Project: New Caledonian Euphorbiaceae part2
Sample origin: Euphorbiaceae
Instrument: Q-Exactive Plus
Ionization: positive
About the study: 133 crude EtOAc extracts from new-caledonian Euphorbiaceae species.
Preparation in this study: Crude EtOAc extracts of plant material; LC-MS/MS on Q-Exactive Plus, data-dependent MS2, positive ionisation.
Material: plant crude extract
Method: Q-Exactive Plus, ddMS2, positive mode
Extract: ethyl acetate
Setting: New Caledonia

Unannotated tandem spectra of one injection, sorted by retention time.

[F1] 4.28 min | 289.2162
55.0548(124) 69.0703(195) 81.0703(153) 83.0860(155) 93.0703(139) 95.0859(481) 97.1015(198) 107.0861(259) 109.1013(221) 119.0858(73) 121.1015(350) 123.1171(252) 133.1011(446) 135.1168(355) 145.1009(153) 147.1170(377) 149.1327(214) 159.1167(448) 161.1323(287) 173.1325(188) 179.1069(117) 187.1476(415) 193.1220(209) 201.1636(197) 205.1216(282) 219.1380(103) 243.2104(999) 289.2164(223).

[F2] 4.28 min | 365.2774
126.0526(794) 240.2320(779) 241.2338(35) 262.2134(326) 307.2716(999) 307.3069(39) 308.2765(109) 365.2766(60).

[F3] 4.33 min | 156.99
53.9398(33) 74.9381(295) 78.9975(151) 92.9484(98) 97.0079(272) 106.9922(732) 113.9639(41) 115.9642(999) 125.0026(852) 126.9555(48) 133.9747(176).

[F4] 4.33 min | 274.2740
57.0706(25) 64.9061(49) 64.9097(26) 67.0547(51) 69.0703(43) 70.0656(22) 79.0215(74) 79.0548(46) 81.0702(93) 83.0859(23) 88.0760(91) 91.0546(85) 93.0702(52) 95.0859(24) 105.0702(120) 106.0863(79) 107.0857(59) 119.0858(113) 121.1009(26) 131.0854(60) 133.1012(178) 145.1011(68) 147.1171(100) 159.1170(41) 161.1322(21) 195.9483(23) 256.2634(72) 274.2738(999).

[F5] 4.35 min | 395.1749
98.0968(999) 182.1539(197) 311.1167(559) 312.1198(37).

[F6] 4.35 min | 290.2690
56.0502(118) 57.0705(90) 58.0658(121) 74.0606(201) 81.0706(58) 86.0605(38) 88.0760(102) 93.0700(76) 95.0859(86) 107.0858(69) 109.1013(35) 118.0863(92) 119.0854(42) 121.1012(88) 122.0812(187) 133.1003(32) 135.1168(64) 147.0803(73) 147.1166(35) 235.0047(36) 242.2477(999) 243.2107(98) 243.2507(39) 272.2580(39) 290.2683(792).

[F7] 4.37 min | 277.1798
57.0705(126) 179.1066(108) 235.1690(999) 236.1719(69) 277.1794(258).

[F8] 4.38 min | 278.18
57.0705(125) 149.0233(43) 179.1067(93) 235.1691(999) 236.1724(307) 278.1828(82).

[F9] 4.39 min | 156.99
53.9398(31) 72.9376(33) 74.9380(301) 78.9975(134) 92.9485(98) 97.0079(252) 106.9922(749) 110.0714(33) 115.9642(999) 125.0025(803) 126.9553(37) 133.9745(173).

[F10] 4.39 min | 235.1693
57.0706(257) 69.0704(75) 79.0546(64) 81.0703(251) 93.0702(409) 95.0858(332) 97.0651(57) 105.0703(95) 107.0855(325) 109.0647(65) 109.1015(83) 119.0854(328) 121.1013(503) 133.1010(327) 135.1169(95) 147.1168(199) 157.1014(67) 159.1169(211) 173.1325(62) 175.1479(445) 177.1271(81) 179.1066(527) 192.9111(57) 193.9298(88) 199.1483(276) 212.9634(58) 217.1590(286) 235.1690(999).

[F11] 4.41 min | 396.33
98.0968(113) 99.0999(35) 107.0856(6) 182.1534(10) 311.1149(9) 312.1194(45) 396.3257(999).

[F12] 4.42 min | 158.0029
55.9351(133) 74.9381(74) 76.9335(31) 78.9975(196) 97.0079(304) 102.0916(38) 106.9922(999) 115.9642(183) 117.9596(79) 125.0026(987) 128.9508(175) 135.9453(69) 146.9613(41).

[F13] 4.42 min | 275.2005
71.0496(166) 79.0546(173) 81.0702(272) 91.0546(273) 93.0702(195) 95.0858(329) 105.0702(535) 107.0857(402) 109.1015(214) 111.0805(193) 119.0857(659) 121.1013(391) 131.0855(376) 133.1011(599) 135.0805(262) 143.0854(166) 145.1009(446) 147.1169(579) 149.0959(201) 157.1010(390) 159.1169(575) 171.1168(222) 173.1323(999) 175.1118(211) 177.1274(168) 199.1481(217) 257.1888(259) 275.2001(649).

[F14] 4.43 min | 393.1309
57.0706(254) 71.0861(134) 149.0234(999) 150.0267(588) 151.0754(71) 230.9718(58) 244.1709(57) 263.7578(54) 270.3028(61) 393.1310(658).

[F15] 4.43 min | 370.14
131.0493(152) 135.0442(137) 136.0520(36) 151.0754(999) 161.0597(85) 189.0910(64).

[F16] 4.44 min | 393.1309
66.0644(72) 66.0675(124) 71.0992(50) 78.0453(44) 98.0969(999) 154.8834(53) 182.1540(83) 311.1173(634) 328.8831(59) 393.1311(234).

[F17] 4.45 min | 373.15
131.0493(217) 132.0527(143) 135.0442(174) 136.0473(114) 151.0755(999) 152.0788(772) 153.0810(98) 161.0598(103) 162.0632(96) 305.1125(50) 306.1188(40).

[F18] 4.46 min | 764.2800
151.0750(55) 160.0466(42) 165.1876(41) 261.1070(38) 359.8880(41) 393.1310(999) 394.1346(307).

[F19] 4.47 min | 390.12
57.0705(38) 71.0860(33) 107.0497(40) 131.0490(112) 135.0444(173) 136.0483(32) 149.0234(637) 151.0754(999) 152.0787(457) 161.0597(99) 162.0630(47) 336.1310(45).

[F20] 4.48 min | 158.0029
55.9351(120) 74.9381(68) 78.9975(202) 97.0080(286) 102.0917(38) 106.9922(999) 115.9643(182) 117.9597(78) 125.0026(919) 128.9508(152) 133.9746(31) 135.9453(71) 146.9613(37).

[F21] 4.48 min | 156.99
74.9381(296) 78.9976(145) 92.9486(99) 97.0080(256) 106.9923(751) 115.9643(999) 125.0027(823) 126.9556(41) 133.9747(167).

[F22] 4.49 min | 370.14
131.0491(134) 135.0440(134) 136.0520(33) 151.0753(999) 161.0596(81) 189.0908(82).

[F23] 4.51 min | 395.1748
57.0705(32) 64.0880(66) 64.0918(81) 98.0967(999) 182.1537(158) 311.1167(569) 312.1182(37) 395.1747(40).

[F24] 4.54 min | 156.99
74.9381(321) 78.9975(149) 92.9485(94) 97.0080(259) 106.9922(734) 110.0715(31) 115.9643(999) 125.0026(811) 126.9557(41) 133.9746(170).

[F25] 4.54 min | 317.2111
81.0704(185) 83.0861(132) 91.0546(187) 99.0808(157) 107.0858(190) 109.1014(218) 117.0700(177) 121.1013(148) 131.0856(255) 133.1012(180) 135.1168(133) 145.1011(145) 157.1011(129) 159.1169(134) 161.0596(368) 171.1167(153) 173.1326(213) 175.0752(250) 177.0909(310) 203.1064(137) 205.1221(134) 213.1636(592) 214.1670(172) 231.1378(487) 232.1410(131) 259.1690(999) 260.1724(272) 317.2103(135).

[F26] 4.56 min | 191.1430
67.0548(205) 69.0703(130) 71.0497(553) 81.0702(180) 85.0651(217) 93.0702(180) 95.0859(185) 97.0654(187) 100.9913(137) 105.0703(327) 105.9631(311) 107.0857(995) 109.0650(136) 109.1014(823) 119.0853(130) 121.1013(838) 123.0807(301) 131.0855(507) 133.1012(643) 135.0808(289) 145.1009(218) 147.1168(383) 149.0960(180) 149.1325(257) 150.9510(133) 163.0276(236) 173.1324(783) 191.1430(999).

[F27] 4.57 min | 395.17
63.9952(138) 98.0968(999) 182.1538(175) 311.1171(575) 312.1191(45) 395.1741(34).

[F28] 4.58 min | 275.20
55.0549(165) 67.0548(215) 69.0704(147) 79.0546(176) 81.0705(330) 83.0859(94) 91.0544(380) 93.0702(260) 95.0858(223) 105.0701(745) 107.0857(265) 109.0651(59) 109.1015(131) 117.0702(109) 119.0856(647) 121.1013(108) 131.0853(225) 133.1012(999) 135.1167(105) 145.1015(295) 147.1168(593) 149.0961(60) 159.1169(197) 161.1324(147) 163.1115(56) 179.0339(135) 257.1900(55) 275.2003(736).

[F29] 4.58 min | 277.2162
55.0549(200) 57.0706(82) 65.9015(124) 67.0549(394) 69.0704(244) 79.0548(512) 81.0703(640) 83.0859(225) 91.0547(190) 93.0702(999) 95.0859(542) 105.0700(258) 107.0858(843) 109.1014(218) 117.0698(81) 119.0856(313) 121.1012(728) 131.0858(74) 133.1010(309) 135.1168(715) 145.1010(150) 147.1167(276) 149.1326(338) 161.1328(162) 171.1159(69) 235.1696(273) 259.2054(75) 277.2160(365).

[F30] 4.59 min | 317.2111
57.0706(149) 60.0449(211) 65.9189(133) 81.0702(212) 83.0859(136) 91.0545(150) 99.0808(145) 107.0856(153) 109.1012(268) 117.0698(149) 119.0856(133) 121.1008(127) 131.0855(210) 133.1010(179) 145.1009(123) 157.1011(141) 161.0600(247) 171.1166(124) 173.1324(210) 175.0751(215) 177.0905(235) 205.1221(185) 213.1636(641) 231.1377(553) 253.1954(117) 259.1691(999) 299.1996(167) 317.2097(332).

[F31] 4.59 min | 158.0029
55.9351(122) 74.9381(86) 76.9335(34) 78.9975(184) 97.0080(320) 102.0916(40) 106.9922(999) 115.9642(232) 117.9596(105) 125.0026(993) 128.9508(157) 133.9746(33) 135.9454(74) 146.9613(43).

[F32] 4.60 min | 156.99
74.9381(302) 78.9975(114) 92.9484(99) 97.0079(220) 106.9922(633) 115.9642(999) 125.0026(704) 126.9553(35) 133.9746(156).

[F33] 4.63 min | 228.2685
60.0814(60) 67.0548(12) 71.0860(7) 83.0857(8) 95.0857(32) 109.1013(25) 142.9509(20) 159.1174(8) 204.9269(7) 228.2682(999).

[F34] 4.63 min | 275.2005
55.0549(189) 64.9866(106) 67.0549(213) 69.0705(265) 79.0546(193) 81.0703(395) 83.0859(170) 91.0545(412) 93.0702(310) 95.0859(327) 105.0701(802) 107.0858(289) 109.1012(182) 117.0700(117) 119.0856(812) 121.1010(199) 131.0854(227) 133.1011(999) 135.0804(124) 135.1167(107) 145.1014(325) 147.1167(843) 149.0960(130) 159.1166(355) 161.1327(197) 173.1324(153) 191.1427(178) 275.2001(865).

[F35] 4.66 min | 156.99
74.9380(326) 78.9975(140) 92.9484(101) 97.0079(250) 106.9922(688) 115.9642(999) 125.0026(810) 126.9556(35) 133.9746(169).

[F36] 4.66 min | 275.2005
55.0549(220) 67.0547(300) 69.0704(300) 79.0547(305) 81.0703(551) 83.0858(151) 91.0545(458) 93.0702(397) 95.0859(338) 105.0701(714) 107.0857(362) 109.1014(195) 117.0701(151) 119.0856(826) 120.0889(178) 121.1009(321) 123.0805(149) 131.0856(322) 133.1011(999) 134.1047(165) 135.1166(150) 145.1010(323) 147.1167(735) 149.0954(209) 159.1165(289) 161.1324(208) 173.1319(243) 275.2003(703).

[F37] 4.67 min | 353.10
81.0702(30) 131.0487(132) 135.0440(999) 160.0515(232) 161.0597(198) 163.0389(109) 173.0595(31) 175.0389(203) 185.0595(102) 187.0389(79) 203.0700(143) 219.0803(164) 247.0753(253) 249.0909(110) 259.0769(46) 275.0690(178) 277.0850(266) 287.0701(30) 305.0805(191) 307.0954(31) 317.0808(186) 335.0903(38).

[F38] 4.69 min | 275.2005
55.0549(190) 67.0548(187) 69.0706(97) 79.0546(168) 81.0704(388) 83.0861(190) 91.0545(387) 93.0703(317) 95.0858(312) 105.0701(886) 107.0856(348) 109.0649(79) 109.1013(212) 117.0699(181) 119.0855(765) 121.1014(214) 131.0856(308) 133.1012(999) 145.1013(312) 147.1165(694) 149.0959(189) 159.1165(294) 161.1320(177) 173.1324(291) 197.1323(85) 239.1789(66) 257.1893(210) 275.1999(809).

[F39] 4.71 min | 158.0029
55.9350(106) 74.9380(90) 76.9334(36) 78.9975(189) 97.0079(315) 102.0916(40) 106.9921(956) 115.9642(233) 117.9596(108) 125.0025(999) 128.9507(125) 133.9744(41) 135.9453(69) 146.9610(39).

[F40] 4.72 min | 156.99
74.9380(328) 78.9975(112) 92.9484(105) 97.0079(218) 106.9921(611) 115.9642(999) 125.0025(728) 133.9745(180).

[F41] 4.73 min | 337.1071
103.0545(41) 131.0491(999) 132.0523(39) 135.0440(477) 147.0439(62) 149.0597(39) 161.0596(764) 162.0628(38) 163.0388(48) 175.0389(34) 176.0466(87) 177.0544(84) 203.0853(35) 231.0802(92) 259.0752(58) 261.0907(378) 289.0855(356) 290.0892(31) 319.0962(148) 337.1067(128).

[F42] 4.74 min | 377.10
57.0705(220) 155.0159(70) 211.0787(160) 212.0817(174) 213.0744(58) 320.1382(119) 344.1754(149) 359.1991(999) 360.1952(374).

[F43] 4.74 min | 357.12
131.0493(157) 132.0527(123) 135.0442(999) 136.0475(632) 137.0491(91) 161.0599(81) 162.0631(74) 232.0836(37) 262.0945(89) 290.0895(67).

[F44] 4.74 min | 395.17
98.0969(999) 99.1001(36) 135.0438(68) 182.1539(136) 294.0903(46) 311.1173(519).

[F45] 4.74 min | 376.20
57.0706(247) 127.0212(35) 155.0161(95) 211.0787(353) 212.0821(91) 302.1335(47) 319.1362(166) 320.1398(70) 343.1723(164) 344.1755(71) 358.1960(999) 359.1992(597) 360.1959(65) 376.2021(734).

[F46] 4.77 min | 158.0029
55.9351(104) 74.9381(85) 76.9335(34) 78.9975(185) 97.0080(308) 102.0917(37) 106.9922(951) 115.9643(240) 117.9597(104) 125.0026(999) 128.9508(128) 133.9745(38) 135.9453(64) 146.9612(40).

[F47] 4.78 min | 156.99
74.9380(320) 78.9975(116) 92.9484(102) 97.0079(203) 106.9922(572) 115.9642(999) 125.0026(653) 133.9745(165).

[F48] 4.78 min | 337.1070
103.0546(45) 131.0491(999) 132.0526(43) 135.0440(509) 147.0441(57) 149.0597(40) 161.0596(720) 163.0388(40) 176.0462(97) 177.0550(77) 231.0801(71) 259.0749(66) 261.0908(384) 289.0856(376) 319.0957(139) 337.1071(123).

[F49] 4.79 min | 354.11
131.0492(158) 135.0440(999) 136.0517(125) 161.0592(89) 173.0594(105) 218.0574(37) 261.0905(35).

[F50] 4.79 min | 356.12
131.0490(171) 135.0440(999) 136.0472(141) 161.0594(95) 261.0909(55) 289.0858(33).

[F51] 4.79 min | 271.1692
71.0497(98) 81.0702(190) 93.0701(351) 95.0856(182) 105.0699(305) 107.0855(312) 109.0651(650) 113.9637(276) 119.0858(207) 131.0852(209) 135.0805(551) 143.0852(287) 145.1009(218) 149.0967(162) 155.0855(110) 157.1008(182) 169.1010(402) 171.1168(566) 180.0919(175) 183.1176(105) 185.1319(198) 195.1167(931) 196.1240(198) 211.1477(489) 213.1272(999) 229.1586(175) 253.1580(269) 271.1680(208).
